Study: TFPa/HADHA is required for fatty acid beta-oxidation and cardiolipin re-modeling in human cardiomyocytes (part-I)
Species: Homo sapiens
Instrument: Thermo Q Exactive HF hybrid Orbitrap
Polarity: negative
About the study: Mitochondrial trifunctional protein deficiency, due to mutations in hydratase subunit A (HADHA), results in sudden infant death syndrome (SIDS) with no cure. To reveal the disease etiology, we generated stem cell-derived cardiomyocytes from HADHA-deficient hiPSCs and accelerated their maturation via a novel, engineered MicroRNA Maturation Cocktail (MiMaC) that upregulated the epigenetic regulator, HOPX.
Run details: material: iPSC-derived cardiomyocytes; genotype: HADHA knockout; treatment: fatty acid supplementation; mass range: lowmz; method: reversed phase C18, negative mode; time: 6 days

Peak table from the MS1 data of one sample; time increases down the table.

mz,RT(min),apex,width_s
187.132,5.28,1.0e6,5
772.551,5.28,8.7e5,5
212.133,5.28,7.9e5,6
848.455,5.28,7.7e5,3
187.138,5.28,5.1e5,5
828.577,5.28,4.7e5,3
187.383,5.28,4.6e5,5
802.598,5.28,4.5e5,4
811.526,5.28,3.6e5,2
830.533,5.28,3.2e5,4
854.590,5.28,2.9e5,3
187.388,5.28,2.5e5,5
933.581,5.28,1.7e5,2
215.899,5.28,1.5e5,6
311.169,5.30,1.9e5,11
572.432,5.30,1.5e5,3
212.928,5.31,2.0e5,3
198.150,5.32,1.8e5,3
718.538,5.33,2.5e5,3
210.144,5.33,1.6e5,3
198.144,5.34,2.7e5,4
828.613,5.34,2.0e5,2
826.598,5.34,1.9e5,4
866.593,5.34,1.9e5,5
198.395,5.34,1.4e5,4
519.406,5.34,1.0e6,3
381.374,5.34,1.0e6,4
212.015,5.34,6.6e5,7
894.624,5.34,2.4e5,4
687.545,5.34,2.3e5,5
533.422,5.34,2.1e5,2
509.377,5.34,1.6e5,2
796.590,5.34,1.5e5,3
874.580,5.34,1.5e5,3
303.233,5.34,1.4e5,4
786.531,5.34,1.3e5,6
465.327,5.34,1.2e5,5
581.527,5.35,3.7e5,4
815.630,5.35,1.9e5,2
567.511,5.35,1.4e5,3
212.051,5.36,1.3e5,4
795.552,5.37,1.6e5,6
212.134,5.38,5.7e5,2
174.628,5.38,1.4e5,3
818.180,5.38,1.4e5,5
710.513,5.38,5.6e5,3
744.554,5.38,5.0e5,5
714.509,5.38,3.4e5,4
728.524,5.38,2.8e5,3
760.529,5.38,2.6e5,3
821.569,5.39,1.2e5,3
819.024,5.40,1.9e5,5
800.561,5.40,1.5e5,2
204.648,5.41,7.9e5,5
204.654,5.41,3.9e5,5
204.899,5.41,3.7e5,5
777.562,5.41,3.2e5,3
204.905,5.41,2.0e5,4
181.132,5.41,1.7e5,3
191.635,5.41,1.2e5,3
900.596,5.41,1.9e5,6
304.241,5.41,1.4e5,8
816.559,5.42,1.4e5,3
212.924,5.42,1.3e5,3
212.021,5.44,6.1e5,6
253.217,5.44,1.3e5,10
829.617,5.45,1.7e5,3
215.897,5.45,1.5e5,12
763.548,5.45,1.4e5,4
212.100,5.45,1.2e5,6
621.521,5.47,5.2e5,3
894.625,5.47,4.9e5,4
697.491,5.47,3.3e5,4
628.516,5.47,2.0e5,2
795.566,5.47,2.0e5,2
211.152,5.47,1.6e5,4
770.572,5.47,1.6e5,4
926.612,5.47,1.5e5,7
149.382,5.47,1.4e5,3
208.353,5.47,1.4e5,11
771.573,5.47,1.3e5,3
149.131,5.48,3.4e5,4
149.135,5.48,1.9e5,4
880.608,5.48,1.6e5,3
329.191,5.48,1.5e5,5
212.128,5.49,7.1e5,9
791.630,5.49,3.0e5,4
592.365,5.49,2.5e5,5
142.019,5.49,2.4e5,22
286.111,5.49,2.2e5,11
145.628,5.49,1.9e5,3
696.488,5.49,5.2e5,4
1185.735,5.49,1.7e5,4
171.138,5.50,1.6e5,12
212.131,5.51,8.2e5,4
820.563,5.51,1.2e5,5
852.614,5.52,2.8e5,4
826.598,5.52,2.2e5,3
179.131,5.52,1.8e5,3
786.611,5.53,2.8e5,3
798.528,5.53,1.5e5,3
912.596,5.53,1.4e5,5
282.252,5.53,1.4e5,12
165.040,5.54,1.1e6,4
212.054,5.54,2.1e5,7
107.024,5.54,1.7e5,6
166.040,5.54,1.2e5,3
239.059,5.54,9.6e5,4
135.035,5.54,1.6e5,13
215.898,5.54,1.5e5,8
212.049,5.54,1.3e5,7
313.078,5.55,8.1e5,4
158.938,5.55,1.6e5,5
870.624,5.56,8.3e5,5
223.028,5.56,2.9e5,4
383.175,5.56,2.5e5,13
901.619,5.56,2.2e5,4
856.608,5.56,1.9e5,6
762.543,5.57,4.3e5,4
867.468,5.57,3.1e5,5
139.006,5.57,2.5e5,7
533.406,5.57,1.5e5,5
156.980,5.57,2.6e5,3
191.635,5.59,9.1e5,4
212.018,5.59,8.0e5,12
625.517,5.59,7.4e5,4
817.581,5.59,7.0e5,7
866.466,5.59,5.8e5,5
842.591,5.59,4.8e5,9
191.640,5.59,4.8e5,4
598.498,5.59,4.4e5,4
191.886,5.59,4.4e5,4
848.543,5.59,4.3e5,6
745.550,5.59,3.8e5,5
577.415,5.59,3.2e5,10
359.154,5.59,3.1e5,23
623.490,5.59,2.6e5,4
562.521,5.59,2.6e5,4
597.474,5.59,2.2e5,4
191.891,5.59,2.2e5,4
578.416,5.59,1.9e5,4
185.635,5.59,1.8e5,5
420.323,5.59,1.8e5,7
563.524,5.59,1.7e5,3
403.306,5.59,1.6e5,5
643.516,5.59,1.6e5,4
620.464,5.59,1.4e5,6
835.531,5.59,1.3e5,6
393.284,5.60,2.1e5,14
311.169,5.60,1.8e5,6
239.095,5.61,1.4e5,3
304.243,5.61,1.3e5,6
134.893,5.61,1.0e6,4
849.547,5.61,2.7e5,6
619.462,5.61,2.2e5,9
114.935,5.61,2.1e5,17
434.338,5.61,1.9e5,14
339.200,5.61,1.4e5,5
144.056,5.62,2.9e5,15
136.890,5.62,2.9e5,4
834.529,5.62,2.1e5,4
780.557,5.62,1.4e5,5
417.322,5.62,1.3e5,5
159.978,5.62,1.3e5,10
212.015,5.63,6.3e5,6
762.569,5.63,3.5e5,3
699.521,5.63,2.0e5,5
854.628,5.64,2.8e5,5
493.359,5.64,2.1e5,7
824.543,5.64,2.1e5,5
806.592,5.64,1.7e5,3
810.528,5.64,1.6e5,3
178.061,5.64,1.5e5,3
685.506,5.64,1.4e5,2
212.131,5.65,7.6e5,3
212.021,5.65,5.6e5,4
211.230,5.65,2.0e5,4
842.466,5.65,1.3e5,8
369.241,5.65,1.3e5,6
146.035,5.65,1.3e5,7
109.039,5.66,3.0e5,19
212.055,5.66,2.0e5,12
212.097,5.66,1.6e5,3
145.051,5.66,1.5e5,7
788.583,5.67,5.4e5,4
813.544,5.67,1.4e5,3
850.471,5.67,4.5e5,3
832.549,5.67,3.1e5,7
394.263,5.67,2.8e5,10
824.455,5.67,1.6e5,3
294.179,5.67,1.4e5,9
605.447,5.67,1.3e5,4
212.052,5.67,1.3e5,5
623.545,5.67,1.3e5,2
187.636,5.69,3.3e5,4
187.642,5.69,2.0e5,5
118.003,5.69,1.8e5,21
187.887,5.69,1.7e5,4
754.555,5.69,1.3e5,3
695.504,5.69,9.4e5,4
764.582,5.69,7.6e5,5
148.886,5.69,1.6e5,4
750.172,5.69,1.3e5,3
134.071,5.69,1.3e5,2
598.543,5.70,6.9e5,4
535.521,5.70,5.5e5,4
584.526,5.70,4.8e5,5
601.517,5.70,2.1e5,3
649.506,5.70,1.6e5,7
818.533,5.70,1.5e5,5
852.613,5.72,4.3e5,5
215.897,5.72,1.6e5,14
208.353,5.72,1.6e5,11
838.599,5.72,1.4e5,4
441.395,5.72,1.4e5,2
754.542,5.73,2.0e5,2
212.925,5.73,1.9e5,4
211.227,5.73,1.8e5,6
212.129,5.74,8.0e5,8
856.608,5.74,7.4e5,6
832.608,5.74,2.9e5,6
814.599,5.74,2.3e5,5
828.614,5.75,5.6e5,5
329.191,5.75,1.4e5,7
345.137,5.76,1.5e5,11
806.621,5.77,5.6e5,4
112.984,5.77,1.6e5,7
780.567,5.77,1.4e5,4
756.517,5.77,1.3e5,2
212.065,5.78,8.8e5,51
109.039,5.78,3.4e5,28
661.506,5.78,2.4e5,4
120.055,5.79,3.8e5,27
896.640,5.79,2.8e5,5
754.568,5.79,2.4e5,3
882.625,5.79,1.6e5,4
591.463,5.79,1.3e5,4
840.615,5.80,1.5e5,4
854.629,5.81,4.6e5,4
212.928,5.81,1.8e5,2
782.533,5.82,3.5e5,4
768.520,5.82,2.1e5,5
792.556,5.82,5.9e5,4
152.635,5.82,2.2e5,3
211.227,5.82,2.0e5,4
635.538,5.82,1.9e5,4
584.526,5.83,3.6e5,4
830.629,5.83,2.4e5,4
149.131,5.83,2.0e5,4
175.137,5.83,1.6e5,5
175.383,5.83,1.4e5,3
152.639,5.83,1.3e5,4
136.891,5.84,3.1e5,6
800.455,5.84,3.0e5,4
175.132,5.84,2.8e5,4
156.980,5.84,2.2e5,9
651.533,5.84,1.4e5,2
339.200,5.84,1.3e5,9
578.417,5.84,1.2e5,2
102.931,5.84,1.2e5,4
135.894,5.84,1.2e5,3
139.006,5.85,3.6e5,6
730.540,5.85,2.3e5,4
116.024,5.85,2.0e5,44
818.533,5.85,1.8e5,2
601.517,5.85,1.4e5,2
212.132,5.85,8.3e5,8
187.636,5.85,7.3e5,4
738.546,5.85,5.2e5,6
850.471,5.85,4.9e5,5
394.263,5.85,4.9e5,6
116.927,5.85,4.6e5,8
101.932,5.85,4.3e5,10
832.549,5.85,3.9e5,5
187.642,5.85,3.6e5,4
187.887,5.85,3.3e5,4
269.088,5.85,3.2e5,51
325.184,5.85,3.0e5,7
593.372,5.85,2.9e5,11
269.249,5.85,2.7e5,12
311.169,5.85,2.5e5,6
649.505,5.85,2.3e5,3
187.892,5.85,1.9e5,4
473.283,5.85,1.9e5,2
750.932,5.85,1.7e5,3
563.400,5.85,1.6e5,3
465.327,5.85,1.5e5,3
750.177,5.85,1.5e5,3
508.377,5.85,1.4e5,4
166.032,5.85,1.2e5,3
159.975,5.86,5.0e5,9
212.056,5.86,2.6e5,8
677.533,5.86,1.5e5,4
211.230,5.86,1.3e5,4
158.938,5.87,1.3e5,6
212.020,5.87,7.2e5,7
212.059,5.87,4.1e5,38
135.035,5.87,1.8e5,17
1188.755,5.87,1.7e5,4
208.353,5.87,1.6e5,3
813.542,5.87,1.4e5,4
212.017,5.89,8.6e5,15
765.563,5.90,1.8e5,4
593.874,5.90,1.8e5,4
294.179,5.90,1.4e5,8
379.269,5.90,1.4e5,5
1187.752,5.90,1.7e5,8
826.471,5.91,1.3e5,4
420.323,5.91,1.3e5,3
870.624,5.92,9.1e5,4
803.630,5.92,8.8e5,3
843.661,5.92,4.5e5,4
896.640,5.92,2.8e5,4
856.609,5.92,2.6e5,4
139.006,5.92,2.6e5,8
829.646,5.92,2.0e5,3
612.532,5.92,1.2e5,5
595.543,5.93,7.2e5,4
609.558,5.93,5.7e5,5
114.935,5.93,2.0e5,7
212.924,5.93,1.8e5,4
208.351,5.93,1.5e5,22
808.550,5.93,1.4e5,6
704.552,5.93,1.3e5,3
215.898,5.94,1.5e5,11
112.984,5.94,1.4e5,4
888.596,5.96,2.1e5,2
114.935,5.97,2.0e5,15
331.267,5.97,1.7e5,10
778.575,5.98,5.0e5,4
855.666,5.99,3.2e5,4
854.630,6.00,1.9e5,4
764.560,6.01,3.4e5,7
738.546,6.01,3.2e5,3
212.100,6.01,1.3e5,5
796.578,6.01,5.7e5,5
212.052,6.01,1.3e5,5
212.020,6.04,8.0e5,8
212.927,6.04,1.9e5,4
211.227,6.04,1.9e5,5
145.051,6.04,1.5e5,15
341.128,6.04,1.4e5,5
599.490,6.04,3.9e5,4
212.135,6.04,3.3e5,4
612.533,6.04,1.7e5,3
928.628,6.04,1.6e5,4
192.390,6.04,1.3e5,4
714.545,6.05,4.5e5,4
507.374,6.05,4.4e5,4
450.315,6.05,4.3e5,31
192.139,6.05,2.9e5,4
577.415,6.05,2.5e5,8
836.544,6.05,2.5e5,3
619.462,6.05,2.4e5,5
434.338,6.05,2.3e5,7
473.283,6.05,1.7e5,3
198.059,6.05,1.7e5,28
822.580,6.05,1.7e5,6
868.482,6.05,1.6e5,3
859.627,6.05,1.6e5,6
192.144,6.05,1.6e5,4
563.399,6.05,1.5e5,3
605.447,6.05,1.3e5,4
841.581,6.05,1.3e5,3
369.159,6.05,1.3e5,7
872.640,6.06,9.4e5,6
165.040,6.06,8.2e5,3
313.078,6.06,5.1e5,3
298.130,6.06,3.1e5,17
850.560,6.06,2.9e5,5
914.612,6.06,1.9e5,8
417.322,6.06,1.2e5,14
223.028,6.07,4.9e5,3
240.059,6.07,1.8e5,3
212.097,6.07,1.7e5,15
212.048,6.07,1.4e5,5
858.623,6.08,3.2e5,6
677.528,6.08,1.9e5,4
144.056,6.08,2.9e5,162
409.405,6.11,8.7e5,5
212.131,6.11,8.5e5,30
676.525,6.11,6.7e5,5
661.506,6.12,9.3e5,5
776.561,6.12,3.9e5,3
856.645,6.12,3.0e5,2
800.544,6.12,2.7e5,3
146.965,6.12,1.8e5,2
568.531,6.12,1.7e5,2
582.547,6.12,1.5e5,3
786.529,6.12,1.5e5,3
842.630,6.12,1.4e5,2
776.499,6.12,1.2e5,2
212.924,6.14,1.6e5,3
134.893,6.15,6.2e5,8
171.138,6.15,1.4e5,7
212.128,6.15,6.4e5,12
393.295,6.15,2.1e5,20
136.891,6.15,1.8e5,6
687.521,6.16,1.0e6,4
826.559,6.16,4.5e5,6
